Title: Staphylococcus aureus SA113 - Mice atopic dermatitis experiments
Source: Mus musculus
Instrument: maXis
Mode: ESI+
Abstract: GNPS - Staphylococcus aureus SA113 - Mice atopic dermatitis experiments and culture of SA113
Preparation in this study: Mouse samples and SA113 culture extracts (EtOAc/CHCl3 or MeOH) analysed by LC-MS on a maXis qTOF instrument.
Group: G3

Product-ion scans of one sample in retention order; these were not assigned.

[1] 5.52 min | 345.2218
101.0958,17
109.0665,17
123.0780,18
125.0963,18
127.1114,14
129.0903,29
139.0781,15
149.1298,16
164.0846,21
165.0975,24
171.1522,27
175.1029,26
181.0993,21
185.1201,38
189.1116,17
191.1062,15
199.1324,15
201.1533,15
203.1253,62
217.1422,100
223.1314,14
231.1526,15
252.2142,15
265.1223,15
265.1770,14
267.1644,14
284.2391,14
289.2238,18
299.1543,15
307.2712,21
311.2207,17
313.1652,21
327.2514,30
328.2603,15
329.2673,25
345.2267,28

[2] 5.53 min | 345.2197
83.0851,12
109.0644,12
111.1085,5
125.0935,9
139.0755,7
151.1147,10
171.0792,9
175.0973,18
179.1390,8
185.1210,13
189.1198,8
203.1263,100
208.1434,8
215.1310,10
217.1113,7
217.1422,64
225.1378,7
227.1898,8
237.2074,8
239.0609,8
253.1885,13
263.1991,11
271.2201,7
272.2374,7
283.1796,8
299.1778,16
299.2547,7
309.2377,10
311.2405,8
325.2312,8
325.2845,9
326.2343,8
326.2814,13
327.2492,18
343.1751,8
345.2183,43

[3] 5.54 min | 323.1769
100.9747,19
104.9830,80
111.0801,62
125.0938,64
164.0370,34
166.1557,55
185.0773,46
197.1123,46
200.1840,38
211.1413,39
229.1872,44
231.1780,42
241.1959,44
245.0587,25
261.1876,47
261.2193,28
276.2005,85
277.1641,39
277.1814,31
277.2162,33
305.1645,42
306.2778,70
307.2664,60
320.8240,11
321.1692,47
321.2013,47
321.2356,100

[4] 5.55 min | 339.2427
121.1027,7
137.0942,9
149.0643,11
161.0974,8
169.0881,11
170.0886,5
173.1384,9
181.0791,4
185.1032,5
187.1127,4
199.9620,2
205.1515,6
206.0598,5
221.1515,5
223.0927,2
224.1350,4
239.1236,5
259.2131,4
275.1989,4
279.1599,5
279.2303,3
293.2152,9
295.1914,11
309.2545,6
319.1842,5
321.1802,13
323.2664,4
334.9539,3
337.1020,77
337.1911,7
337.2316,5
337.2774,3
339.2474,100

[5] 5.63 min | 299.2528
95.0921,7
97.0624,7
97.0961,7
99.0439,8
108.0874,8
109.0237,8
114.0859,7
124.1154,6
133.1007,14
161.0985,6
161.1378,9
163.1440,7
175.1160,6
181.1048,9
183.1370,9
193.1606,7
209.0440,8
211.2063,8
241.1745,6
245.1955,10
247.0983,9
251.1940,9
252.1898,10
257.2498,9
262.2500,6
262.7837,9
263.2467,7
275.2580,10
280.2278,6
280.2557,9
281.2426,12
282.2783,100
283.2823,20
284.2876,9
287.1161,7
299.2573,40

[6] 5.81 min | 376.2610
92.0518,10
99.0815,20
109.0897,14
125.0899,12
147.1230,14
165.0566,8
165.1382,4
172.1096,7
189.1136,14
199.1118,16
205.1373,9
217.1455,100
246.2357,3
247.1293,8
278.0989,7
295.2250,7
313.2068,6
324.2572,13
341.2044,9
341.2303,9
348.1872,10
357.2262,7
359.2434,49
360.2389,20
361.2546,14
374.2227,10

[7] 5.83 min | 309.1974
81.0711,5
93.0664,3
99.0755,4
109.1043,4
135.1172,3
146.1075,4
149.0936,3
151.0784,3
165.0868,13
167.0738,3
167.1028,9
171.1000,5
177.1308,3
179.1024,4
179.1422,2
193.0856,4
193.1212,92
194.1439,5
195.0182,3
203.0902,5
208.0827,3
249.1488,7
263.2033,6
266.1088,3
268.2323,4
273.1825,11
273.2204,3
280.2057,3
291.1953,100
291.2426,2
292.1726,3
292.2038,18
293.2072,6
307.1264,4
307.1786,4
307.2661,7

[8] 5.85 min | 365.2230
107.0839,7
123.0753,11
126.0743,1
154.0921,7
171.8248,6
177.1390,7
185.1299,6
209.0798,4
217.1233,6
221.1068,5
237.1501,3
238.1466,7
249.1518,6
251.1642,3
273.7579,2
275.2057,5
285.1254,4
299.0899,2
304.1920,3
305.1595,2
313.1483,6
319.1072,6
321.1990,3
325.1540,6
345.2982,7
346.2365,1
349.2326,9
353.1460,2
363.2041,21
363.2547,18
365.2268,100

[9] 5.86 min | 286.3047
99.0801,31
109.1009,27
149.1338,22
163.0658,39
163.1511,41
165.1409,10
176.1527,30
178.1270,33
179.1757,27
181.1182,27
195.1350,18
212.2076,21
216.1091,15
217.1855,20
221.1657,21
221.1963,63
227.0818,36
227.1992,28
239.2020,93
256.9344,30
267.2237,28
268.2583,23
268.3011,100
269.1681,31
269.2216,24
269.2914,17
271.2233,26
276.8569,10
284.2929,30
284.7296,25

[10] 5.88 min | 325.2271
95.0836,100
105.0691,36
121.0934,6
122.1003,37
123.1154,35
125.0891,36
137.1271,34
145.0950,28
161.1003,22
169.1220,10
174.1352,20
177.1277,21
179.0838,26
199.1532,41
211.1646,15
220.1749,31
221.1211,14
223.0534,23
223.0789,30
241.2152,17
251.0716,52
251.1949,18
252.0809,25
263.1384,21
266.1486,18
272.8914,11
277.2127,22
279.1693,30
279.1900,22
280.2470,27
281.2216,26
307.2506,58
308.2627,59
309.1818,30
309.2185,24
323.2169,44

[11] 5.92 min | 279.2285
95.0442,14
95.0848,42
96.0172,4
97.0607,8
97.0988,11
109.1032,26
110.1065,8
123.1171,15
124.1180,8
130.1199,4
135.1087,14
148.9615,4
161.1297,11
167.1106,15
173.1298,17
174.1376,13
181.1241,15
191.1369,3
192.1410,8
209.1500,13
217.0674,4
225.1321,9
225.9716,4
237.1863,7
243.2059,4
251.1997,4
261.2227,18
262.2255,7
264.1489,10
277.2397,7
279.2285,100

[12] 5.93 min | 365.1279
99.0766,27
143.1099,23
153.0383,22
167.0322,13
179.0273,14
206.1603,18
223.1046,18
223.9993,6
234.0693,25
235.0902,20
299.1252,11
303.1617,10
321.1441,13
321.2201,9
321.2492,11
327.1952,13
346.2292,7
363.1759,25
363.2164,50
363.2464,100
363.2916,5

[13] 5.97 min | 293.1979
139.0699,59
165.0227,42
165.1288,47
173.1282,45
192.8532,9
195.1156,42
204.0969,53
237.1086,36
237.1443,41
246.1553,51
249.1143,35
276.2016,34
291.1160,46
291.1919,100

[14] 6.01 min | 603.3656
125.0990,19
126.0984,15
193.0828,16
197.1097,17
209.1171,17
217.1416,30
227.1237,54
229.1361,25
229.1588,17
241.1393,16
244.1744,16
255.1813,16
271.1204,16
273.1608,19
274.1700,17
327.1337,16
331.1325,17
369.2238,74
383.2690,20
387.2415,86
415.2621,62
416.2286,17
427.2643,20
428.2686,19
440.2335,18
443.2632,100
444.2646,43
445.2771,15
540.3129,25
541.2391,18
557.3173,24
565.3696,23
585.3657,78
586.3984,19
586.6096,15
601.3719,34

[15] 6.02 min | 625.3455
229.9199,2
247.9332,2
269.9384,4
331.9591,3
409.2207,4
411.9829,2
437.2495,3
455.9798,3
465.2507,2
477.9941,3
540.0068,6
622.0268,100
623.0327,43
623.3742,9
625.3528,53

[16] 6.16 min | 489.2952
93.0648,4
97.1011,5
113.0620,5
125.0893,7
129.0717,5
135.0808,7
153.0898,4
171.1065,4
171.1422,6
172.1379,5
175.1072,5
189.1122,8
189.1593,4
200.1102,5
213.1710,5
217.1185,6
217.1448,5
217.1613,5
227.1286,24
231.1328,5
236.1706,5
273.1680,100
274.1714,15
303.1537,4
315.1572,5
317.1729,4
401.1694,5
410.3502,4
433.3316,5
443.2820,4
452.3099,5
471.2930,45
471.3562,4
472.2960,10
473.3091,7
487.3404,4

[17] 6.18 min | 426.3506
85.0271,23
121.0683,6
121.0986,4
125.1302,3
143.1065,3
152.0824,3
195.0993,8
195.1414,5
217.1173,3
220.1369,3
227.1046,4
241.1423,5
247.2411,5
253.1379,5
255.1201,4
255.1530,4
258.1308,2
264.1229,4
268.0856,3
287.2022,4
325.1882,2
333.2369,2
351.1753,4
353.2423,3
353.2866,3
367.1423,4
367.2701,4
368.2816,7
369.1481,3
369.3006,3
377.3057,4
381.2773,4
391.3424,5
399.3521,4
410.3295,3
426.3530,100

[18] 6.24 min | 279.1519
79.0370,14
113.0928,16
123.0738,3
133.1064,7
139.1095,10
139.1552,7
147.1120,9
149.0230,100
150.0312,18
161.1296,10
165.1284,10
166.0880,10
166.1346,7
179.1769,12
187.1266,7
191.1502,10
195.1340,8
205.0914,7
207.1392,7
207.1743,9
219.2064,10
221.1553,11
223.0921,6
237.1168,7
239.1993,10
244.1836,8
245.2309,19
251.2051,9
259.1289,8
261.2213,16
263.0576,3
263.0858,6
263.2353,29
277.1081,10
277.2135,18
279.1560,22

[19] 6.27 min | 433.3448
81.0711,17
97.0672,12
120.9765,16
139.0773,7
145.1192,100
146.1244,12
161.1009,10
161.9937,12
165.0869,8
171.0873,8
190.1600,8
203.1287,7
205.1429,9
219.1647,10
231.1310,10
235.0685,7
236.1460,11
251.1952,9
251.2155,10
255.1385,14
257.0502,9
319.2220,8
320.1960,7
327.1971,14
337.2493,8
347.1384,10
349.2633,7
379.1421,9
383.9212,8
397.3050,11
413.2773,10
414.2606,9
414.2918,8
416.3677,7
431.2383,9
431.2961,9

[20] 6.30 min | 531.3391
133.0830,2
134.1058,2
149.0946,2
157.0835,2
161.0923,2
165.0637,2
171.1012,2
197.1158,2
201.1470,6
225.1154,3
227.1269,2
233.0775,2
255.0994,2
267.1595,2
268.2249,3
278.2329,2
281.0317,3
291.2308,2
308.1622,2
327.1140,2
331.1710,3
343.2430,3
371.2195,2
387.2451,3
450.2625,2
471.3487,2
494.3304,3
495.3829,2
497.2716,3
513.3270,3
513.3950,2
514.3297,4
521.8842,2
529.2859,4
529.3322,4
531.3465,100

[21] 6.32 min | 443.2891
95.0460,56
97.0661,100
97.0991,76
127.0712,53
133.0987,72
161.1341,60
165.0883,72
173.0516,43
174.1017,60
177.0909,54
183.1326,45
199.0289,70
205.0392,49
225.1070,51
225.1242,42
243.1419,55
245.0982,49
245.2222,65
249.1114,60
259.0949,49
261.0724,49
282.2431,44
285.1413,42
291.1266,47
291.2111,40
325.1766,46
341.2606,42
370.2841,56
372.2219,38
383.2036,38
390.3395,40
395.2050,38
407.3029,69
424.3361,52
425.3018,42
441.3737,54

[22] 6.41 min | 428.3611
85.0261,98
109.1012,27
125.0974,24
125.1361,27
137.0951,20
159.1187,22
161.0936,28
168.1102,25
175.1116,22
184.0719,22
189.0557,19
197.0770,24
199.1582,47
205.1920,10
213.0733,17
213.1082,10
239.1896,27
272.2039,20
279.1911,22
301.1606,20
311.1542,28
321.2414,25
335.2997,28
364.2412,18
367.7632,44
369.2975,100
370.3056,31
371.3046,27
395.2552,19
426.3442,51
426.3671,64

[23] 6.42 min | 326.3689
86.9859,6
99.0783,16
105.0690,17
122.1072,17
143.0852,13
147.1194,11
163.1123,12
165.1133,12
167.1130,11
186.2256,20
187.2307,9
207.1056,6
217.1434,12
221.1813,10
233.2218,13
237.1834,9
249.1086,12
252.0867,9
261.2154,12
263.1968,18
265.2468,12
266.2623,8
278.1878,11
279.2324,100
280.2252,17
281.1516,20
281.2130,100
282.2079,21
284.2661,7
308.2620,12
309.1597,10
309.2036,10
309.2429,19
319.0702,8
323.1969,8
324.2348,12

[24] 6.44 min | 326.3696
93.0725,17
95.0891,20
99.0787,15
133.0997,17
141.1234,10
161.0929,10
171.1032,13
184.2017,20
186.2177,34
213.1172,24
231.1741,17
237.1458,10
241.1599,11
247.2480,17
249.2495,13
253.1253,17
254.7657,14
261.2238,27
268.2632,14
279.2297,100
280.1660,12
280.2301,33
281.1698,9
281.2099,59
285.2729,15
291.2356,11
297.2324,13
298.2407,18
303.2772,8
304.1277,10
307.2476,15
308.2792,14
309.2447,12
311.2549,12
323.7414,10
324.2578,7

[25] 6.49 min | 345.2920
95.0501,12
97.0994,32
106.0478,35
109.1007,21
111.1235,20
113.1005,20
123.1131,13
125.1284,20
137.1323,26
140.1096,16
152.1077,19
153.1314,12
156.1154,11
161.1286,14
163.0679,12
163.1467,26
164.0780,12
165.1620,23
179.1357,16
179.1772,19
181.1549,20
192.0706,11
201.1526,32
227.2071,16
245.2263,27
246.2321,12
254.2643,14
263.2407,95
271.1070,12
279.2407,21
281.2441,55
282.2482,30
299.2610,100
309.2782,34
310.2803,31
327.2876,25

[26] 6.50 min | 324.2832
91.0495,59
97.1010,39
99.0784,60
121.1046,23
123.1145,60
157.0842,42
163.0596,33
177.0986,100
185.1141,61
186.1422,95
209.1583,55
224.2125,36
226.1861,42
245.2274,47
263.2178,57
263.2409,32
264.1301,16
267.1505,38
277.2077,44
278.1818,41
279.2307,35
283.1711,43
283.2668,62
284.2542,40
285.2764,31
306.2724,90
307.2486,70
322.1923,41

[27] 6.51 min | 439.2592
123.0408,41
127.1149,32
135.1206,35
147.1145,44
156.9818,32
161.1283,32
168.0741,29
174.1356,23
177.1115,29
185.0066,34
194.1928,46
201.1124,57
201.1498,46
220.1385,32
237.1155,39
239.1247,100
239.1703,32
240.1182,25
249.0968,23
249.1432,31
267.1536,21
279.2399,32
302.1785,20
311.1880,33
313.6957,13
341.2491,44
347.1752,35
377.2681,24
391.2163,44
417.8680,13
421.3513,80
422.3530,13
423.3234,69
437.2080,32
437.3068,26
437.3520,23

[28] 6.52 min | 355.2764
97.0472,43
101.0407,43
101.0944,33
104.0335,36
110.0659,44
187.0235,25
193.1254,23
194.1108,8
195.0970,23
235.1772,16
243.1493,35
245.1928,37
250.1169,30
261.2171,26
262.2348,56
272.1747,29
301.0886,11
307.2282,17
319.2849,27
325.2137,30
331.2610,21
331.3085,100
331.3416,23
332.3278,37
333.3155,28
335.2076,10
337.2628,26
337.8730,7
349.3101,26
349.3451,20
353.2586,16
353.3370,11

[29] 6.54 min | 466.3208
89.0605,8
95.0843,15
110.9758,7
133.0828,9
155.0118,9
157.0971,6
190.0947,5
214.1542,9
221.1361,7
249.1969,8
255.1205,7
271.2493,9
273.1856,7
275.1831,10
283.1301,6
283.1845,14
294.3101,65
295.2980,7
297.7665,7
312.2762,7
312.3402,16
315.2730,6
317.0553,8
325.2109,9
338.1604,9
366.2485,5
393.2679,7
418.2716,8
427.3440,10
428.3565,7
429.3088,5
432.3457,7
446.3545,6
449.3125,10
464.1804,7
466.3272,100

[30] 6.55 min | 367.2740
97.0970,15
100.1116,15
183.0979,19
210.1341,10
237.1147,10
253.1422,12
261.1629,17
265.1090,14
267.1588,14
306.2100,15
320.1519,5
325.2357,8
330.3440,5
338.2096,15
349.2998,16
351.2497,11
351.2842,10
365.1382,33
365.2158,33
365.2699,100
365.3259,7
